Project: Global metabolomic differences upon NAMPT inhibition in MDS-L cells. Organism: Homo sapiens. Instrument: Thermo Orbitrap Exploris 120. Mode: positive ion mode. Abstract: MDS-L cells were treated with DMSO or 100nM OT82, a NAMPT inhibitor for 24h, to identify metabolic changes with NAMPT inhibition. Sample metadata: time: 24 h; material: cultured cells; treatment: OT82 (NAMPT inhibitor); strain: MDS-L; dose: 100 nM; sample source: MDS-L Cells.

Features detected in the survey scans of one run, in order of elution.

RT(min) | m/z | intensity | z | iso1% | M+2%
0.07 | 140.981 | 3.5e4 | - | - | -
0.07 | 271.894 | 3.1e4 | - | - | -
0.07 | 113.023 | 3.1e4 | - | - | -
0.07 | 177.477 | 3.0e4 | - | - | -
0.07 | 123.964 | 2.7e4 | - | - | -
0.07 | 274.901 | 2.6e4 | - | - | -
0.07 | 326.937 | 2.6e4 | - | - | -
0.07 | 166.991 | 2.6e4 | - | - | -
0.07 | 200.972 | 4.9e5 | - | - | -
0.07 | 109.023 | 4.4e5 | - | - | -
0.07 | 107.020 | 3.0e5 | - | - | -
0.07 | 282.910 | 1.6e5 | - | - | -
0.07 | 200.996 | 9.7e4 | - | - | -
0.07 | 295.871 | 6.6e4 | - | - | -
0.07 | 177.980 | 6.3e4 | - | - | -
0.07 | 357.952 | 5.1e4 | - | - | -
0.07 | 137.964 | 4.0e4 | - | - | -
0.07 | 69.495 | 4.0e4 | - | - | -
0.07 | 122.964 | 3.9e4 | - | - | -
0.07 | 221.994 | 3.8e4 | - | - | -
0.07 | 318.908 | 3.7e4 | - | - | -
0.07 | 142.956 | 3.6e4 | - | - | -
0.07 | 233.470 | 3.6e4 | - | - | -
0.07 | 318.792 | 3.5e4 | - | - | -
0.07 | 197.001 | 3.3e4 | - | - | -
0.07 | 248.901 | 3.0e4 | - | - | -
0.07 | 120.030 | 2.5e4 | - | - | -
0.08 | 146.980 | 1.6e5 | - | - | -
0.08 | 110.520 | 1.6e5 | - | - | -
0.08 | 86.006 | 1.2e5 | - | - | -
0.08 | 129.979 | 1.1e5 | - | - | -
0.08 | 235.960 | 8.4e4 | - | - | -
0.08 | 277.860 | 4.6e4 | - | - | -
0.08 | 246.862 | 4.3e4 | - | - | -
0.08 | 108.015 | 4.1e4 | - | - | -
0.08 | 84.960 | 4.1e4 | - | - | -
0.08 | 249.939 | 3.8e4 | - | - | -
0.08 | 303.904 | 3.8e4 | - | - | -
0.08 | 178.975 | 3.5e4 | - | - | -
0.08 | 503.158 | 3.4e4 | - | - | -
0.08 | 213.946 | 3.1e4 | - | - | -
0.08 | 96.011 | 3.1e4 | - | - | -
0.08 | 115.964 | 4.1e5 | - | - | -
0.08 | 157.974 | 1.9e5 | - | - | -
0.08 | 174.953 | 1.4e5 | - | - | -
0.08 | 119.029 | 1.3e5 | - | - | -
0.08 | 155.975 | 9.5e4 | - | - | -
0.08 | 318.887 | 7.3e4 | - | - | -
0.08 | 100.932 | 6.6e4 | - | - | -
0.08 | 201.973 | 6.4e4 | - | - | -
0.08 | 109.524 | 4.5e4 | - | - | -
0.08 | 247.468 | 3.7e4 | - | - | -
0.08 | 106.022 | 3.6e4 | - | - | -
0.08 | 252.937 | 3.3e4 | - | - | -
0.08 | 118.943 | 3.3e4 | - | - | -
0.08 | 172.956 | 4.4e5 | - | - | -
0.08 | 161.969 | 1.6e5 | - | - | -
0.08 | 155.994 | 1.3e5 | - | - | -
0.08 | 172.006 | 1.2e5 | - | - | -
0.08 | 117.530 | 1.0e5 | - | - | -
0.08 | 133.975 | 9.1e4 | - | - | -
0.08 | 181.996 | 7.4e4 | - | - | -
0.08 | 161.494 | 3.2e4 | - | - | -
0.08 | 79.520 | 2.9e4 | - | - | -
0.08 | 179.991 | 2.7e4 | - | - | -
0.09 | 91.505 | 3.1e5 | - | - | -
0.09 | 96.010 | 3.5e4 | - | - | -
0.09 | 119.536 | 3.1e4 | - | - | -
0.09 | 481.817 | 3.1e4 | - | - | -
0.09 | 156.991 | 2.3e5 | - | - | -
0.09 | 78.500 | 5.4e4 | - | - | -
0.09 | 156.065 | 3.1e4 | - | - | -
0.09 | 151.075 | 2.9e4 | - | - | -
0.09 | 169.977 | 2.7e4 | - | - | -
0.09 | 150.996 | 2.7e4 | - | - | -
0.10 | 113.029 | 5.4e4 | - | - | -
0.10 | 354.932 | 3.4e4 | - | - | -
0.10 | 142.086 | 2.8e4 | - | - | -
0.10 | 224.063 | 2.6e4 | - | - | -
0.10 | 97.992 | 3.2e4 | - | - | -
0.10 | 102.011 | 3.1e4 | - | - | -
0.10 | 351.437 | 3.0e4 | - | - | -
0.10 | 270.887 | 3.0e4 | - | - | -
0.11 | 118.029 | 5.9e4 | - | - | -
0.11 | 95.044 | 3.8e4 | - | - | -
0.11 | 114.066 | 2.9e4 | - | - | -
0.11 | 221.154 | 2.9e4 | - | - | -
0.11 | 70.493 | 2.7e4 | - | - | -
0.11 | 153.993 | 3.2e4 | - | - | -
0.11 | 179.064 | 3.0e4 | - | - | -
0.12 | 99.081 | 3.6e4 | - | - | -
0.12 | 187.959 | 2.8e4 | - | - | -
0.12 | 161.970 | 1.4e5 | - | - | -
0.12 | 140.070 | 3.3e4 | - | - | -
0.12 | 68.993 | 4.4e5 | - | - | -
0.12 | 99.056 | 3.3e4 | - | - | -
0.13 | 299.258 | 3.5e4 | - | - | -
0.13 | 97.534 | 3.1e4 | - | - | -
0.13 | 190.993 | 3.0e4 | - | - | -
0.14 | 165.983 | 1.3e5 | - | - | -
0.15 | 187.959 | 3.2e4 | - | - | -
0.15 | 158.003 | 3.9e5 | - | - | -
0.15 | 98.016 | 5.7e4 | - | - | -
0.15 | 170.081 | 3.5e4 | - | - | -
0.15 | 243.159 | 3.3e4 | - | - | -
0.15 | 165.091 | 2.6e4 | - | - | -
0.15 | 74.531 | 2.5e4 | - | - | -
0.16 | 101.011 | 1.1e5 | - | - | -
0.16 | 86.060 | 2.8e4 | - | - | -
0.17 | 111.044 | 4.1e4 | - | - | -
0.18 | 185.983 | 3.7e5 | - | - | -
0.18 | 115.964 | 3.2e5 | - | - | -
0.18 | 143.959 | 1.2e5 | - | - | -
0.18 | 119.029 | 7.1e4 | - | - | -
0.18 | 119.528 | 1.6e5 | - | - | -
0.18 | 317.900 | 4.3e4 | - | - | -
0.18 | 181.996 | 3.7e4 | - | - | -
0.18 | 253.216 | 2.8e4 | - | - | -
0.19 | 91.028 | 1.3e5 | - | - | -
0.19 | 112.520 | 8.2e4 | - | - | -
0.19 | 97.029 | 2.8e4 | - | - | -
0.19 | 91.508 | 2.9e4 | - | - | -
0.20 | 273.892 | 4.0e4 | - | - | -
0.20 | 224.128 | 3.1e4 | - | - | -
0.20 | 299.079 | 2.6e4 | - | - | -
0.20 | 177.477 | 2.5e4 | - | - | -
0.21 | 68.994 | 1.8e5 | - | - | -
0.21 | 120.027 | 6.0e4 | - | - | -
0.21 | 256.264 | 2.6e4 | - | - | -
0.21 | 119.029 | 4.1e4 | - | - | -
0.21 | 238.431 | 2.6e4 | - | - | -
0.22 | 259.402 | 5.4e4 | - | - | -
0.22 | 270.910 | 3.0e4 | - | - | -
0.22 | 231.916 | 2.7e4 | - | - | -
0.24 | 101.012 | 1.0e5 | - | - | -
0.24 | 112.520 | 7.6e4 | - | - | -
0.24 | 118.029 | 3.3e4 | - | - | -
0.24 | 87.506 | 2.9e4 | - | - | -
0.25 | 68.993 | 1.7e5 | - | - | -
0.25 | 80.050 | 3.1e4 | - | - | -
0.25 | 148.958 | 2.6e4 | - | - | -
0.25 | 252.886 | 4.7e4 | - | - | -
0.25 | 175.942 | 3.3e4 | - | - | -
0.25 | 172.097 | 2.8e4 | - | - | -
0.26 | 175.955 | 4.0e4 | - | - | -
0.26 | 261.891 | 3.1e4 | - | - | -
0.26 | 191.001 | 2.6e4 | - | - | -
0.26 | 265.886 | 3.1e4 | - | - | -
0.26 | 283.370 | 2.7e4 | - | - | -
0.27 | 163.940 | 5.1e4 | - | - | -
0.27 | 264.381 | 3.9e4 | - | - | -
0.27 | 278.897 | 2.7e4 | - | - | -
0.27 | 446.120 | 2.6e4 | - | - | -
0.28 | 159.962 | 8.1e4 | - | - | -
0.28 | 172.996 | 3.6e4 | - | - | -
0.28 | 303.884 | 1.8e5 | - | - | -
0.28 | 292.376 | 1.3e5 | - | - | -
0.28 | 255.376 | 1.0e5 | - | - | -
0.28 | 197.992 | 2.7e4 | - | - | -
0.29 | 275.889 | 1.2e5 | - | - | -
0.29 | 186.993 | 9.5e4 | - | - | -
0.29 | 266.884 | 9.5e4 | - | - | -
0.29 | 175.977 | 3.7e4 | - | - | -
0.29 | 221.154 | 2.6e4 | - | - | -
0.29 | 141.055 | 2.5e4 | - | - | -
0.29 | 148.977 | 4.9e5 | - | - | -
0.29 | 199.988 | 3.4e5 | - | - | -
0.29 | 184.961 | 7.4e4 | - | - | -
0.29 | 217.003 | 5.2e4 | - | - | -
0.29 | 291.378 | 4.5e4 | - | - | -
0.29 | 119.029 | 4.3e4 | - | - | -
0.30 | 159.965 | 1.2e5 | - | - | -
0.30 | 254.949 | 9.0e4 | - | - | -
0.30 | 203.971 | 3.0e4 | - | - | -
0.30 | 301.888 | 2.5e4 | - | - | -
0.31 | 208.944 | 4.7e4 | - | - | -
0.31 | 117.935 | 4.4e4 | - | - | -
0.31 | 258.886 | 3.9e4 | - | - | -
0.31 | 146.982 | 3.4e4 | - | - | -
0.31 | 172.153 | 2.6e4 | - | - | -
0.31 | 187.960 | 4.7e4 | - | - | -
0.31 | 135.945 | 3.1e4 | - | - | -
0.31 | 243.922 | 2.8e4 | - | - | -
0.32 | 112.520 | 6.1e4 | - | - | -
0.32 | 149.956 | 2.2e5 | - | - | -
0.32 | 128.971 | 3.0e4 | - | - | -
0.32 | 86.097 | 2.8e4 | - | - | -
0.32 | 173.080 | 2.6e4 | - | - | -
0.33 | 132.066 | 3.5e4 | - | - | -
0.33 | 331.885 | 2.9e4 | - | - | -
0.33 | 140.069 | 2.6e4 | - | - | -
0.34 | 91.028 | 1.4e5 | - | - | -
0.35 | 236.939 | 1.9e5 | - | - | -
0.35 | 169.998 | 4.1e4 | - | - | -
0.35 | 238.431 | 2.5e4 | - | - | -
0.36 | 284.911 | 3.5e4 | - | - | -
0.36 | 189.008 | 2.7e4 | - | - | -
0.37 | 112.520 | 7.1e4 | - | - | -
0.37 | 90.028 | 2.7e4 | - | - | -
0.38 | 101.011 | 9.7e4 | - | - | -
0.38 | 107.020 | 6.5e4 | - | - | -
0.38 | 139.003 | 2.7e4 | - | - | -
0.38 | 129.018 | 2.5e4 | - | - | -
0.39 | 179.991 | 2.6e4 | - | - | -
0.40 | 111.044 | 3.2e4 | - | - | -
0.40 | 227.983 | 4.2e4 | - | - | -
0.40 | 146.981 | 2.7e4 | - | - | -
0.40 | 281.248 | 2.6e4 | - | - | -
0.41 | 173.165 | 2.7e4 | - | - | -
0.41 | 237.221 | 2.6e4 | - | - | -
0.41 | 119.029 | 2.5e4 | - | - | -
0.41 | 172.097 | 3.0e4 | - | - | -
0.41 | 91.508 | 2.8e4 | - | - | -
0.42 | 173.081 | 2.5e4 | - | - | -
0.44 | 273.892 | 3.6e4 | - | - | -
0.44 | 74.531 | 2.6e4 | - | - | -
0.45 | 112.520 | 5.8e4 | - | - | -
0.45 | 177.975 | 3.0e4 | - | - | -
0.45 | 85.065 | 2.8e4 | - | - | -
0.45 | 119.029 | 3.1e4 | - | - | -
0.48 | 79.520 | 2.7e4 | - | - | -
0.48 | 143.070 | 2.8e4 | - | - | -
0.49 | 97.534 | 3.4e4 | - | - | -
0.49 | 120.027 | 4.7e4 | - | - | -
0.50 | 129.055 | 6.4e4 | - | - | -
0.50 | 508.828 | 3.5e4 | - | - | -
0.52 | 257.968 | 2.7e4 | - | - | -
0.53 | 467.801 | 1.0e5 | - | - | -
0.53 | 107.020 | 5.6e4 | - | - | -
0.53 | 102.536 | 3.8e4 | - | - | -
0.54 | 252.886 | 2.5e4 | - | - | -
0.55 | 86.006 | 2.8e4 | - | - | -
0.55 | 112.520 | 6.9e4 | - | - | -
0.55 | 100.033 | 2.8e4 | - | - | -
0.56 | 200.766 | 4.4e5 | 3 | 23 | -
0.56 | 263.146 | 2.8e5 | 1 | 10 | -
0.56 | 300.645 | 1.3e5 | - | - | -
0.56 | 308.134 | 8.6e4 | - | - | -
0.56 | 291.640 | 1.4e5 | 2 | 22 | -
0.56 | 176.092 | 1.4e5 | - | - | -
0.56 | 199.434 | 4.8e4 | - | - | -
0.56 | 240.449 | 4.8e4 | - | - | -
0.56 | 188.759 | 4.3e4 | - | - | -
0.56 | 173.081 | 3.2e4 | - | - | -
0.57 | 220.111 | 5.8e4 | - | - | -
0.57 | 194.762 | 4.4e4 | - | - | -
0.57 | 94.545 | 1.6e5 | - | - | -
0.57 | 98.016 | 4.1e4 | - | - | -
0.57 | 98.060 | 3.2e4 | - | - | -
0.57 | 74.531 | 2.3e5 | - | - | -
0.57 | 343.145 | 2.1e5 | 2 | 25 | -
0.57 | 74.032 | 1.8e5 | - | - | -
0.57 | 485.812 | 1.1e5 | - | - | -
0.57 | 72.028 | 1.1e5 | - | - | -
0.57 | 71.529 | 8.2e4 | - | - | -
0.57 | 103.552 | 5.8e4 | - | - | -
0.57 | 227.944 | 5.6e4 | - | - | -
0.57 | 103.053 | 4.9e4 | - | - | -
0.57 | 255.939 | 4.8e4 | - | - | -
0.58 | 110.009 | 2.5e5 | 1 | 13 | 16
0.58 | 94.546 | 2.3e5 | - | - | -
0.58 | 96.553 | 2.0e5 | - | - | -
0.58 | 152.036 | 1.4e5 | - | - | -
0.58 | 94.547 | 1.4e5 | - | - | -
0.58 | 91.542 | 1.3e5 | - | - | -
0.58 | 91.045 | 8.8e4 | - | - | -
0.58 | 141.051 | 7.5e4 | - | - | -
0.58 | 169.046 | 6.9e4 | - | - | -
0.58 | 244.947 | 4.7e4 | - | - | -
0.58 | 103.055 | 3.7e4 | - | - | -
0.58 | 242.000 | 3.6e4 | - | - | -
0.58 | 103.050 | 3.0e4 | - | - | -
0.58 | 82.040 | 2.8e4 | - | - | -
0.58 | 83.039 | 4.8e5 | - | - | -
0.58 | 102.553 | 4.1e5 | - | - | -
0.58 | 95.044 | 3.1e5 | - | - | -
0.58 | 123.040 | 3.0e5 | 1 | 13 | 13
0.58 | 100.025 | 1.3e5 | - | - | -
0.58 | 132.077 | 9.3e4 | - | - | -
0.58 | 74.033 | 9.0e4 | - | - | -
0.58 | 84.038 | 8.6e4 | - | - | -
0.58 | 89.545 | 8.1e4 | - | - | -
0.58 | 250.960 | 6.9e4 | - | - | -
0.58 | 120.027 | 5.7e4 | - | - | -
0.58 | 111.044 | 3.8e4 | - | - | -
0.58 | 97.552 | 3.1e4 | - | - | -
0.58 | 168.051 | 3.0e4 | - | - | -
0.58 | 92.041 | 3.0e4 | - | - | -
0.58 | 71.531 | 2.7e4 | - | - | -
0.58 | 265.016 | 2.5e4 | - | - | -
0.59 | 112.112 | 3.1e5 | 1 | 8 | -
0.59 | 65.073 | 3.0e5 | - | - | -
0.59 | 102.115 | 2.8e5 | - | - | -
0.59 | 93.602 | 2.4e5 | - | - | -
0.59 | 74.032 | 1.6e5 | - | - | -
0.59 | 84.081 | 1.6e5 | - | - | -
0.59 | 82.014 | 5.5e4 | - | - | -
0.59 | 146.030 | 5.3e4 | - | - | -
0.59 | 91.009 | 3.1e4 | - | - | -
0.59 | 305.148 | 3.3e5 | - | - | -
0.59 | 85.089 | 2.0e5 | - | - | -
0.59 | 248.090 | 3.7e4 | - | - | -
0.60 | 147.113 | 2.2e5 | - | - | -
0.60 | 133.097 | 6.4e4 | - | - | -
0.60 | 130.086 | 5.4e4 | - | - | -
0.60 | 236.907 | 1.3e5 | - | - | -
0.60 | 238.907 | 8.6e4 | - | - | -
0.60 | 352.898 | 3.4e4 | - | - | -
0.61 | 304.894 | 3.1e5 | - | - | -
0.61 | 408.919 | 3.0e5 | - | - | -
0.61 | 204.957 | 2.5e5 | - | - | -
0.61 | 253.910 | 1.9e5 | - | - | -
0.61 | 372.882 | 1.8e5 | - | - | -
0.61 | 306.895 | 1.6e5 | - | - | -
0.61 | 440.869 | 1.5e5 | - | - | -
0.61 | 225.915 | 1.4e5 | - | - | -
0.61 | 508.857 | 1.2e5 | - | - | -
0.61 | 307.893 | 9.9e4 | - | - | -
0.61 | 442.870 | 9.7e4 | - | - | -
0.61 | 374.882 | 8.3e4 | - | - | -
0.61 | 349.892 | 7.9e4 | - | - | -
0.61 | 361.890 | 6.7e4 | - | - | -
0.61 | 578.844 | 5.7e4 | - | - | -
0.61 | 281.904 | 5.4e4 | - | - | -
0.61 | 646.832 | 4.3e4 | - | - | -
0.61 | 443.868 | 4.3e4 | - | - | -
0.61 | 775.829 | 6.2e4 | - | - | -
0.61 | 308.890 | 5.5e4 | - | - | -
0.61 | 742.836 | 5.2e4 | - | - | -
0.61 | 411.867 | 5.1e4 | - | - | -
0.61 | 140.032 | 4.2e4 | - | - | -
0.61 | 221.125 | 3.7e4 | - | - | -
0.62 | 340.932 | 3.2e5 | - | - | -
0.62 | 544.894 | 2.0e5 | 1 | 22 | -
0.62 | 748.857 | 1.7e5 | 1 | 23 | -
0.62 | 140.068 | 1.5e5 | - | - | -
0.62 | 680.869 | 1.4e5 | - | - | -
0.62 | 185.115 | 1.2e5 | - | - | -
0.62 | 929.823 | 1.2e5 | - | - | -
0.62 | 657.873 | 1.1e5 | - | - | -
0.62 | 707.842 | 9.3e4 | - | - | -
0.62 | 723.858 | 7.9e4 | - | - | -
0.62 | 655.871 | 7.1e4 | - | - | -
0.62 | 712.820 | 7.0e4 | - | - | -
0.62 | 156.042 | 6.9e4 | - | - | -
0.62 | 623.879 | 5.9e4 | - | - | -
0.62 | 157.085 | 3.3e4 | - | - | -
0.62 | 476.907 | 3.0e5 | - | - | -
0.62 | 759.854 | 1.7e5 | - | - | -
0.62 | 861.835 | 1.5e5 | - | - | -
0.62 | 816.845 | 1.1e5 | - | - | -
0.62 | 895.829 | 9.7e4 | 2 | 100 | -
0.62 | 884.832 | 9.6e4 | - | - | -
0.62 | 609.372 | 9.1e4 | - | - | -
0.62 | 689.864 | 8.8e4 | - | - | -
0.62 | 540.890 | 8.4e4 | - | - | -
0.62 | 963.817 | 7.8e4 | - | - | -
0.62 | 584.863 | 7.3e4 | - | - | -
0.62 | 862.336 | 6.2e4 | - | - | -
0.62 | 309.125 | 5.4e4 | - | - | -
0.62 | 828.344 | 4.7e4 | - | - | -
0.62 | 409.921 | 4.4e4 | - | - | -
0.62 | 217.105 | 4.0e4 | - | - | -
0.62 | 813.334 | 4.8e5 | 1 | 23 | -
0.62 | 677.359 | 4.6e5 | 2 | 72 | -
0.62 | 847.327 | 4.2e5 | - | - | -
0.62 | 820.819 | 3.9e5 | - | - | -
0.62 | 752.832 | 3.8e5 | - | - | -
0.62 | 684.844 | 3.7e5 | - | - | -
0.62 | 915.315 | 3.7e5 | - | - | -
0.62 | 888.807 | 2.5e5 | - | - | -
0.62 | 725.860 | 2.2e5 | 1 | 22 | -
0.62 | 574.876 | 1.7e5 | - | - | -
0.62 | 691.867 | 1.5e5 | - | - | -
0.62 | 753.333 | 1.5e5 | - | - | -
0.62 | 394.874 | 1.3e5 | - | - | -
0.62 | 855.314 | 1.3e5 | 2 | 138 | -
0.62 | 383.204 | 1.3e5 | - | - | -
0.62 | 767.841 | 1.1e5 | - | - | -
0.62 | 293.209 | 7.6e4 | - | - | -
0.62 | 120.987 | 7.6e4 | - | - | -
0.62 | 734.812 | 6.6e4 | - | - | -
0.62 | 139.048 | 6.6e4 | - | - | -
0.62 | 195.099 | 6.4e4 | - | - | -
0.62 | 180.136 | 6.1e4 | - | - | -
0.62 | 952.819 | 6.0e4 | - | - | -
0.63 | 600.284 | 3.4e5 | - | - | -
0.63 | 612.882 | 2.5e5 | - | - | -
0.63 | 258.899 | 2.0e5 | - | - | -
0.63 | 204.220 | 1.5e5 | - | - | -
0.63 | 166.047 | 1.2e5 | - | - | -
0.63 | 122.925 | 9.4e4 | - | - | -
0.63 | 441.189 | 3.2e5 | 1 | 34 | -
0.63 | 168.147 | 3.2e5 | - | - | -
0.63 | 193.131 | 2.3e5 | - | - | -
0.63 | 185.042 | 2.0e5 | - | - | -
0.63 | 218.186 | 1.8e5 | - | - | -
0.63 | 160.181 | 1.6e5 | - | - | -
0.64 | 207.972 | 2.8e5 | - | - | -
0.64 | 185.990 | 1.9e5 | - | - | -
